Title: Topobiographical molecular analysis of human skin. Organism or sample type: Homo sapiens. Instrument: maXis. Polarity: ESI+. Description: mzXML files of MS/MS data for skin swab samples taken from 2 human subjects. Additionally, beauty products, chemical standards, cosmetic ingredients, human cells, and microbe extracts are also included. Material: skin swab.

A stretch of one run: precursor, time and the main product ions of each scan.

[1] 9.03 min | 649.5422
{"moz": [337.1045,645.9602,646.4578,646.9547,117.0919,647.9611,338.7286,637.4400,338.1073,647.1191,174.1407,252.8927,627.5051,370.7898], "i": [100,77,56,54,39,39,35,35,32,30,29,29,29,27]}

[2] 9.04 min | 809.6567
{"moz": [117.0913,173.1501,640.4274,231.1999,262.1897,356.7827,176.1535,331.2400,329.7545,791.1060,807.4340,226.9451,309.2835,175.9504], "i": [100,98,89,85,70,52,50,50,48,48,48,46,46,43]}

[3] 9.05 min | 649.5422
{"moz": [337.1030,646.4539,646.9568,645.9609,640.9929,115.1128,647.4530,173.1533,280.1846,626.9641,233.1772,189.1264,174.1591,251.1852], "i": [100,63,63,56,41,33,31,31,26,26,22,17,17,17]}

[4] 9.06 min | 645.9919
{"moz": [642.4500,231.1969,641.9495,644.1473,642.9618,141.1129,338.2275,637.4399,611.4089,640.9992,637.9724,642.1673,428.8438,173.1549], "i": [100,98,97,90,76,74,71,66,64,62,59,53,47,43]}

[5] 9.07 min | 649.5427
{"moz": [646.9576,646.4554,645.9538,337.1047,173.1518,117.0918,647.4511,647.9554,640.9877,231.1945,641.4878,641.9904,174.1589,175.1339], "i": [100,62,59,56,55,46,43,39,36,31,29,25,24,24]}

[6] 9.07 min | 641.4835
{"moz": [637.9679,638.4698,638.9710,639.4706,629.4541,629.9565,173.1532,214.1543,639.9730,243.1774,231.1955,115.1119,272.1975,630.4567], "i": [100,91,53,20,9,8,8,5,4,4,3,3,3,3]}

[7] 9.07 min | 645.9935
{"moz": [637.4495,642.4500,641.9562,173.1510,117.0887,640.9866,626.9810,366.1378,637.9390,115.1115,365.1303,642.5337,337.1068,643.5812], "i": [100,74,57,55,52,47,43,34,34,32,31,30,29,29]}

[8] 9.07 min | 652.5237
{"moz": [649.5046,650.0064,650.5096,651.0104,337.1039,641.4859,115.1118,641.0048,649.4385,648.9302,173.1540,107.9639,269.7246,641.9835], "i": [100,85,52,29,15,14,12,11,11,10,9,7,6,5]}

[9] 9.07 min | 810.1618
{"moz": [117.0921,640.4406,173.1569,641.4436,115.1120,233.1786,804.0818,808.0191,269.7275,239.9913,337.1035,535.3741,640.9376,775.5592], "i": [100,80,61,61,53,38,35,35,34,31,31,31,31,31]}

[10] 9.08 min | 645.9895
{"moz": [642.4512,637.4410,173.1535,641.9569,115.1121,637.9372,640.9908,638.4431,642.9580,290.2404,337.1043,644.4651,643.0023,640.1356], "i": [100,51,45,45,28,28,27,26,26,17,17,17,15,14]}

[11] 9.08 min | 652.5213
{"moz": [649.5035,650.0048,650.5076,648.9274,649.4356,651.0084,117.0915,337.1057,649.9355,173.1517,627.4793,640.9854,233.1691,641.4943], "i": [100,100,44,16,16,12,12,11,10,10,8,8,6,6]}

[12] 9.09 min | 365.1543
{"moz": [243.1023,183.0004,190.0052,210.1194,158.9666], "i": [100,96,79,79,71]}

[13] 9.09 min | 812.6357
{"moz": [809.6177,810.1192,810.6211,811.1183,115.1127,117.0904,802.1215,808.7513,641.4440,173.1547,640.4453,640.9455,682.9373,538.4286], "i": [100,84,45,28,22,13,9,9,8,8,8,8,8,6]}

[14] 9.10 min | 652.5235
{"moz": [649.5044,650.0074,650.5060,648.9291,651.0093,337.1033,173.1536,649.9323,640.9929,641.4940,641.9993,649.4358,626.9731,117.0900], "i": [100,76,45,14,14,12,9,7,6,6,5,5,5,5]}

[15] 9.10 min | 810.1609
{"moz": [173.1554,115.1141,117.0919,231.1969,640.4432,233.1750,619.4366,291.2165,308.2438,640.9365,556.4392,649.9695,174.1617,284.2727], "i": [100,76,64,61,59,48,45,31,30,30,29,25,24,24]}

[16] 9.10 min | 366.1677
{"moz": [129.9883,165.9308,284.8965], "i": [100,82,74]}

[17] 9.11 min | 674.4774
{"moz": [640.4433,640.9442,365.1358,641.4395,641.9551,659.0355,672.4861,636.5016,667.5347,253.2089,156.9489,192.9432,217.1806,512.4311], "i": [100,62,35,21,16,13,12,11,10,10,10,10,10,10]}

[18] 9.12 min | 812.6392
{"moz": [809.6138,810.1158,810.6187,811.1151,173.1522,117.0913,231.1966,115.1116,175.1326,233.1719,327.7673,174.1559,804.0724,640.4492], "i": [100,90,62,21,13,8,7,6,5,4,4,4,4,3]}

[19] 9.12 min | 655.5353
{"moz": [652.4836,652.9870,651.9821,337.1093,653.9916,626.9692,653.4926,173.1504,117.0893,627.4771,565.3998,308.8781,653.5785,231.2011], "i": [100,58,51,22,19,17,14,12,10,10,8,8,8,8]}

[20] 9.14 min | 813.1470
{"moz": [810.1184,810.6177,809.6138,811.1163,173.1530,811.6191,115.1104,117.0901,233.1754,175.1362,405.3171,801.5920,801.0837,811.4340], "i": [100,74,59,20,19,14,8,8,7,7,6,5,5,5]}

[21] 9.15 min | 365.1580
{"moz": [243.0972,197.1135,214.9714,195.1228,252.8738,284.8061,363.1884,347.3173,226.9482], "i": [100,52,52,50,48,48,40,36,31]}

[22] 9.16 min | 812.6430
{"moz": [810.1166,809.6156,810.6181,811.1179,173.1536,117.0908,115.1106,289.2361,174.1548,231.1964,175.1330,233.1752,640.9416,101.0956], "i": [100,81,55,22,19,12,11,5,5,5,5,5,4,4]}

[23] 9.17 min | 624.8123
{"moz": [173.1536,269.7202,298.7417,327.7585,622.9522,115.1131,233.1740,289.2347,356.7825,405.3179,231.1956,299.2387,622.4357,347.2831], "i": [100,69,62,55,54,50,48,38,36,34,33,32,29,29]}

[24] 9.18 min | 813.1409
{"moz": [810.1175,809.6157,810.6174,811.1182,173.1529,117.0916,115.1109,231.1922,811.6133,233.1734,175.1321,289.2357,810.9874,429.2804], "i": [100,82,69,25,21,11,10,9,9,7,4,4,3,3]}

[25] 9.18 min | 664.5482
{"moz": [655.9869,173.1534,656.4962,365.1342,661.5807,627.4653,115.1125,662.1710,117.0923,357.7824,360.2649,482.8609,658.4467,241.2001], "i": [100,86,86,70,55,53,52,50,42,38,38,38,38,36]}

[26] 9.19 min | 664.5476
{"moz": [655.9985,173.1516,656.5016,233.1748,269.7185,117.0925,311.2203,115.1111,626.9761,231.1949,656.9998,311.2939,175.1355,241.2003], "i": [100,56,54,49,37,35,35,34,32,26,26,25,24,24]}

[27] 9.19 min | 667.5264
{"moz": [664.5111,665.0105,665.5151,655.9995,666.0149,656.4979,117.0915,115.1130,241.2003,298.7375,665.7984,231.1975,660.8571,251.1865], "i": [100,68,56,19,14,10,10,7,7,7,5,5,5,5]}

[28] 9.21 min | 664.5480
{"moz": [656.4963,655.9991,117.0907,173.1522,115.1115,657.0015,175.1320,356.7855,231.1943,658.9716,269.7147,657.5038,233.1763,272.1982], "i": [100,84,54,53,50,33,28,27,26,24,24,21,21,17]}

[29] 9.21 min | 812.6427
{"moz": [810.1171,809.6140,810.6185,811.1180,173.1533,115.1102,117.0893,175.1308,233.1756,231.1959,289.2356,601.4238,116.1118,369.2651], "i": [100,80,68,24,15,9,9,9,7,4,4,3,3,2]}

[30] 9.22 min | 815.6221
{"moz": [812.5950,812.0909,813.0953,813.6008,814.0969,173.1533,811.6176,115.1122,272.1895,231.1947,233.1762,255.1587,503.3500,185.1340], "i": [100,61,57,28,12,6,6,5,5,4,3,2,2,2]}
